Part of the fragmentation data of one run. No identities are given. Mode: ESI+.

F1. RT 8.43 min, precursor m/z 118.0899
ms2 <- data.frame(mz = c(90.947, 108.889, 114.046, 115.886),
  intensity = c(78, 24, 100, 19))

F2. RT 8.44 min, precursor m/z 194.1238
ms2 <- data.frame(mz = c(77.036, 89.046, 89.061, 90.041, 102.951, 103.056, 105.061, 105.070, 107.049, 119.895, 121.960, 125.007, 126.964, 131.993, 132.081, 133.062, 134.067, 135.046, 135.826, 138.061, 143.975, 153.000, 153.867, 154.015, 169.064, 177.054, 178.074, 184.952),
  intensity = c(7, 4, 6, 7, 5, 5, 7, 14, 37, 6, 6, 6, 7, 4, 11, 22, 11, 100, 4, 6, 7, 6, 4, 6, 6, 8, 4, 7))

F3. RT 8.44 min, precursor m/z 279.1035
ms2 <- data.frame(mz = c(121.027, 136.954, 148.992, 149.024, 151.071, 153.093, 153.954, 153.969, 156.093, 173.052, 173.105, 176.987, 196.005, 199.998, 201.040, 202.128, 203.000, 203.997, 205.013, 209.066, 219.055, 219.066, 223.026, 223.170, 224.968, 227.164, 229.042, 236.984),
  intensity = c(11, 18, 9, 100, 7, 12, 8, 7, 7, 23, 7, 41, 7, 8, 24, 7, 13, 7, 7, 7, 48, 28, 7, 8, 7, 8, 11, 7))

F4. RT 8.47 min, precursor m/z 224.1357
ms2 <- data.frame(mz = c(89.039, 90.047, 91.055, 92.060, 93.069, 94.073, 95.060, 103.051, 105.054, 118.038, 119.051, 120.046, 121.067, 122.040, 122.068, 132.044, 135.046, 135.120, 164.044, 164.908, 165.055, 166.064, 167.064, 173.986, 176.068, 201.039, 210.107, 222.116),
  intensity = c(8, 8, 100, 6, 76, 7, 6, 5, 5, 8, 13, 7, 53, 7, 10, 6, 6, 6, 6, 6, 73, 6, 6, 6, 7, 6, 6, 15))

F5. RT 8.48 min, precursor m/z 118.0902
ms2 <- data.frame(mz = c(85.042, 90.908, 93.916, 113.964, 115.114, 118.087),
  intensity = c(7, 4, 2, 4, 2, 100))

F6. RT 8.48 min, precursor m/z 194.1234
ms2 <- data.frame(mz = c(81.032, 89.038, 90.905, 105.069, 105.079, 107.050, 110.066, 123.963, 125.969, 133.065, 134.069, 135.044, 136.047, 138.065, 138.078, 149.094, 149.952, 178.078),
  intensity = c(3, 7, 4, 12, 3, 38, 6, 6, 6, 13, 5, 100, 15, 5, 4, 6, 7, 5))

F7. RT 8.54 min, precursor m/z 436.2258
ms2 <- data.frame(mz = c(106.961, 130.049, 143.089, 143.113, 161.097, 177.042, 204.141, 214.064, 262.052, 272.130, 289.166, 290.142, 290.183, 291.023, 307.175, 307.189, 308.918, 312.954, 323.129, 361.178, 363.916, 368.956, 373.135, 391.972, 395.882, 416.846, 418.207, 420.210),
  intensity = c(10, 10, 21, 11, 19, 10, 15, 10, 10, 28, 16, 100, 14, 18, 23, 13, 16, 11, 19, 22, 12, 11, 11, 11, 11, 11, 19, 11))

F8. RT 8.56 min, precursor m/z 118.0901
ms2 <- data.frame(mz = c(111.942, 115.962, 118.087),
  intensity = c(7, 13, 100))

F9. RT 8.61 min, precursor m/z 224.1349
ms2 <- data.frame(mz = c(79.055, 79.069, 91.053, 91.073, 93.071, 102.048, 105.040, 118.040, 119.048, 121.054, 121.065, 122.068, 145.077, 147.971, 149.027, 153.099, 163.083, 165.056, 165.071, 165.083, 166.025, 166.060, 178.101, 179.901, 194.093, 195.042, 197.007, 207.081),
  intensity = c(34, 9, 91, 10, 53, 31, 12, 8, 8, 17, 76, 8, 11, 10, 9, 8, 8, 100, 23, 10, 11, 12, 8, 8, 9, 8, 8, 8))

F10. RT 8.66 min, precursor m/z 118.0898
ms2 <- data.frame(mz = c(90.957, 104.001, 118.087),
  intensity = c(10, 9, 100))

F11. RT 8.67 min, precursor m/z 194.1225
ms2 <- data.frame(mz = c(79.054, 90.041, 90.049, 105.068, 105.087, 106.075, 107.049, 107.060, 108.055, 110.066, 119.977, 125.003, 133.064, 135.043, 135.055, 135.067, 136.045, 136.947, 138.047, 138.063, 138.087, 140.953, 149.959, 152.934, 166.945, 176.129, 191.054, 192.107),
  intensity = c(13, 11, 9, 13, 12, 11, 74, 11, 8, 9, 8, 12, 75, 100, 13, 10, 12, 11, 11, 11, 8, 12, 10, 10, 9, 8, 11, 8))

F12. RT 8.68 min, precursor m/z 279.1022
ms2 <- data.frame(mz = c(81.083, 90.945, 105.032, 120.087, 128.062, 129.959, 149.023, 152.070, 171.004, 173.050, 176.987, 178.996, 180.006, 185.093, 188.927, 194.990, 200.001, 201.061, 202.993, 203.001, 207.094, 214.981, 215.019, 219.058, 219.076, 236.002, 236.035, 255.017),
  intensity = c(7, 12, 8, 12, 7, 7, 100, 7, 7, 29, 39, 22, 11, 12, 7, 11, 14, 7, 15, 14, 7, 8, 23, 29, 10, 11, 7, 7))
